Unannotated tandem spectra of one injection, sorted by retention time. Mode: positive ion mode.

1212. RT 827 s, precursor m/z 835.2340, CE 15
147.0680 (25), 221.0831 (85), 222.0916 (34), 281.0492 (100), 282.0527 (44), 283.0479 (53), 341.0202 (40), 355.0656 (65), 355.0738 (34), 356.0711 (100), 357.0643 (99), 399.9535 (29), 432.0846 (25), 828.0966 (24)

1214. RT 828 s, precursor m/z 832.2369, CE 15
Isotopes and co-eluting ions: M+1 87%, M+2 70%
147.0662 (18), 207.0342 (17), 221.0837 (43), 266.9985 (26), 281.0503 (90), 282.0493 (16), 341.0186 (48), 342.0193 (14), 355.0688 (100), 356.0709 (41), 357.0646 (15), 415.0302 (13), 429.0884 (16), 832.2365 (15)

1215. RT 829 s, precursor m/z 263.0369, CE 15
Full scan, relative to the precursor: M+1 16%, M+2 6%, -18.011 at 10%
112.1151 (57), 146.1021 (86), 149.9604 (49), 162.0922 (100), 176.1121 (85), 177.0763 (55), 194.1389 (51), 201.9195 (48), 219.1459 (97), 228.1369 (43), 235.1839 (60), 241.0253 (62), 248.9903 (49), 249.2229 (55)

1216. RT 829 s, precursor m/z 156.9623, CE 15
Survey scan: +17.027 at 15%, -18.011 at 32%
110.0693 (100), 110.0737 (74), 110.0833 (67), 115.0061 (70), 128.0618 (63), 130.0739 (46), 138.9534 (53)

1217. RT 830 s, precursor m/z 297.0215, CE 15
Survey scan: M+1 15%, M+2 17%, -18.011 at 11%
140.0702 (19), 177.1141 (14), 198.9174 (100), 210.9318 (18), 213.9307 (19), 216.9234 (35), 225.0661 (15), 226.9267 (22), 238.1939 (16), 239.1152 (15), 248.9836 (17), 249.9865 (33), 265.0195 (36), 282.1088 (18)

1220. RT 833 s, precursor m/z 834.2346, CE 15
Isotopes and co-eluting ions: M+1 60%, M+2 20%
147.0673 (46), 207.0312 (24), 208.0334 (20), 221.0852 (41), 266.9972 (38), 281.0513 (98), 282.0533 (45), 283.0499 (21), 355.0685 (100), 356.0697 (68), 356.0758 (29), 357.0697 (49), 430.0915 (20), 834.2271 (27)

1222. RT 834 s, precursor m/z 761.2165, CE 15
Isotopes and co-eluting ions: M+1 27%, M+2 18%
147.0675 (25), 221.0851 (34), 281.0502 (92), 282.0517 (58), 283.0492 (100), 327.9663 (21), 328.9590 (19), 341.0155 (25), 343.0135 (28), 344.0128 (20), 355.0660 (31), 357.0636 (22), 415.0342 (22), 431.0894 (26)

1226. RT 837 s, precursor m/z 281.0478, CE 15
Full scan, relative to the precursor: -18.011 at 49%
111.9440 (41), 116.0270 (29), 136.1010 (34), 140.1308 (38), 146.0921 (55), 198.9127 (58), 198.9202 (100), 199.9121 (31), 199.9204 (42), 216.9263 (36), 248.9883 (38), 265.0171 (32), 266.8918 (32), 275.3033 (41)

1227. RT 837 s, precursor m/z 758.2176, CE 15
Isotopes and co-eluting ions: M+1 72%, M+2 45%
147.0658 (21), 207.0335 (23), 221.0837 (31), 281.0503 (100), 282.0491 (19), 326.9675 (19), 341.0169 (46), 342.0176 (14), 355.0715 (14), 415.0357 (13), 429.0898 (20), 430.0872 (11), 503.1027 (17), 758.2094 (13)

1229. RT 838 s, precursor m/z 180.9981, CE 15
106.0642 (23), 108.0789 (25), 121.0283 (60), 121.9534 (19), 122.9594 (26), 123.1187 (21), 124.9717 (19), 137.0844 (26), 138.9525 (100), 139.0343 (23), 139.9545 (27), 150.1143 (27), 150.1318 (18), 152.1307 (27)

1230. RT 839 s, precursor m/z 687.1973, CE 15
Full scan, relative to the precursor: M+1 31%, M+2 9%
148.0658 (26), 207.0348 (32), 221.0854 (21), 341.0204 (38), 342.0164 (36), 343.0123 (100), 358.0671 (22), 402.9907 (25), 430.0909 (33), 431.0793 (25), 433.0910 (21), 546.5461 (21), 576.3612 (25), 643.3179 (29)

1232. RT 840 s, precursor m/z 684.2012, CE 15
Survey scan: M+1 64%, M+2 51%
207.0313 (28), 221.0852 (29), 266.9962 (22), 281.0498 (25), 324.9869 (18), 341.0173 (100), 342.0167 (31), 343.0120 (16), 355.0703 (33), 400.9811 (13), 429.0798 (13), 429.0901 (28), 430.0886 (22), 431.0835 (19)

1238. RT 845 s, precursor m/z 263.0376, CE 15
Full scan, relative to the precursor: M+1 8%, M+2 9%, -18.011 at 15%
103.9813 (91), 111.0931 (76), 126.9800 (100), 135.9039 (91), 137.1618 (65), 138.0931 (56), 173.9998 (60), 183.1532 (63), 186.8048 (61), 207.8413 (67), 222.1196 (69), 225.1000 (84), 228.2047 (63), 237.7357 (53)

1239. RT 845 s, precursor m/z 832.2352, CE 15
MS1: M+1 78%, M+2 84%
147.0648 (28), 207.0318 (31), 221.0835 (31), 266.9968 (29), 267.9957 (11), 281.0514 (73), 282.0529 (10), 341.0196 (20), 342.0173 (14), 343.0146 (13), 355.0690 (100), 356.0695 (35), 662.0093 (11), 832.2471 (13)

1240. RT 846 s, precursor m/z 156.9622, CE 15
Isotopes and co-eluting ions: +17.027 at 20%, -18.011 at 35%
110.0740 (72), 122.9585 (47), 128.0612 (59), 138.1308 (47), 139.9545 (84), 143.0722 (100)

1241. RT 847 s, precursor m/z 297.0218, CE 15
104.1063 (45), 105.0718 (53), 122.0242 (65), 171.1199 (43), 177.1142 (58), 178.2286 (49), 196.0392 (40), 198.9163 (66), 198.9223 (50), 221.9977 (100), 248.9903 (75), 255.9416 (43), 265.0246 (56), 281.0536 (47)

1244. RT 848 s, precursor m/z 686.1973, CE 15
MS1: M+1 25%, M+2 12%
147.0665 (24), 207.0312 (62), 221.0869 (33), 325.9837 (26), 341.0154 (100), 342.0182 (96), 343.0130 (50), 344.0110 (24), 355.0664 (40), 429.0871 (29), 430.0869 (47), 431.0858 (43), 683.6472 (27), 686.2045 (26)

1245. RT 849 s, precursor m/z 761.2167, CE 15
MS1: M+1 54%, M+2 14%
147.0671 (32), 149.0438 (27), 207.0322 (30), 281.0474 (100), 281.0561 (53), 282.0506 (47), 283.0433 (76), 283.0513 (53), 284.0453 (50), 342.0179 (55), 343.0154 (93), 357.0658 (30), 505.1017 (55), 551.8264 (28)

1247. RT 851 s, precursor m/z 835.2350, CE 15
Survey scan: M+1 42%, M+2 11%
221.0820 (62), 223.0821 (25), 268.9951 (28), 281.0498 (88), 282.0519 (100), 283.0502 (53), 343.0139 (28), 355.0672 (44), 355.0771 (27), 356.0645 (34), 356.0723 (28), 357.0642 (30), 358.0746 (23), 835.2418 (54)

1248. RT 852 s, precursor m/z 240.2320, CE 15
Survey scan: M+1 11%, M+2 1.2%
128.0643 (60), 137.0095 (80), 141.0533 (69), 142.0804 (62), 162.9853 (96), 176.0501 (49), 180.0493 (56), 184.9209 (69), 185.0936 (100), 192.9804 (51), 207.0352 (60), 209.1742 (67), 217.0082 (49), 222.1477 (53)

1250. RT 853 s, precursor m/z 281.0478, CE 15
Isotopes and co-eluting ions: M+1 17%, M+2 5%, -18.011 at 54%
104.0727 (25), 111.9286 (16), 151.0493 (17), 180.9091 (18), 182.9252 (19), 194.0190 (12), 196.8630 (17), 197.8083 (21), 198.9193 (100), 199.9183 (12), 203.0011 (27), 256.1151 (16), 267.2082 (14), 273.7392 (12)

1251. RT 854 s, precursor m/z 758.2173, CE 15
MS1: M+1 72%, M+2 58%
147.0662 (30), 221.0832 (29), 266.9980 (16), 281.0504 (100), 282.0519 (20), 283.0438 (17), 326.9638 (15), 341.0168 (45), 342.0185 (14), 355.0692 (20), 415.0350 (14), 429.0858 (15), 503.1063 (16), 758.2170 (18)

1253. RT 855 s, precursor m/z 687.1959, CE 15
149.0438 (23), 221.0878 (31), 250.9629 (23), 267.9950 (23), 281.0512 (40), 341.0142 (45), 342.0157 (100), 343.0194 (57), 344.0179 (26), 345.0134 (29), 384.9517 (28), 431.0787 (71), 432.0787 (35), 687.2029 (40)

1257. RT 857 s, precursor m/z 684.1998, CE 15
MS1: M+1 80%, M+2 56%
147.0652 (16), 207.0329 (32), 221.0839 (29), 267.0009 (21), 281.0516 (22), 324.9861 (19), 341.0179 (100), 342.0188 (20), 355.0659 (14), 355.0758 (12), 400.9847 (17), 429.0877 (54), 430.0908 (17), 684.1959 (15)

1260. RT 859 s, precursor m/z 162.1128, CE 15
118.0883 (53), 134.6109 (40), 138.9947 (47), 147.2362 (28), 162.1158 (100)

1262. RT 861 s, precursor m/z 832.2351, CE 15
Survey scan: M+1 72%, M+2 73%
207.0319 (14), 207.0375 (9), 221.0842 (49), 266.9974 (21), 267.9986 (12), 281.0508 (80), 326.9600 (20), 341.0160 (27), 342.0192 (9), 355.0693 (100), 356.0709 (33), 415.0348 (9), 429.0870 (10), 832.2368 (14)

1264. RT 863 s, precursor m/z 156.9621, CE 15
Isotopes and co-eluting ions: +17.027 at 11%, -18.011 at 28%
157.0899 (100)

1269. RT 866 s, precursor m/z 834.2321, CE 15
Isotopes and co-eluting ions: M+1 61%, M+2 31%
207.0308 (39), 221.0839 (72), 222.0835 (29), 281.0504 (65), 283.0484 (46), 341.0169 (34), 355.0668 (100), 355.0755 (55), 356.0672 (59), 356.0784 (47), 357.0697 (37), 429.0895 (28), 827.4576 (42), 834.2308 (46)

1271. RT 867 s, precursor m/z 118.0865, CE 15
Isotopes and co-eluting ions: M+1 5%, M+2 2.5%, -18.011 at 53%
117.0723 (100)

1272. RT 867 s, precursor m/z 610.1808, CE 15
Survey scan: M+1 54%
127.9465 (42), 147.0649 (14), 221.0855 (46), 266.9972 (43), 267.0042 (24), 268.9990 (14), 281.0499 (45), 355.0685 (100), 356.0659 (34), 356.0763 (20), 357.0667 (26), 400.9849 (41), 415.0364 (17), 556.3013 (14)

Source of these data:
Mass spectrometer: Waters SYNAPT G2-S
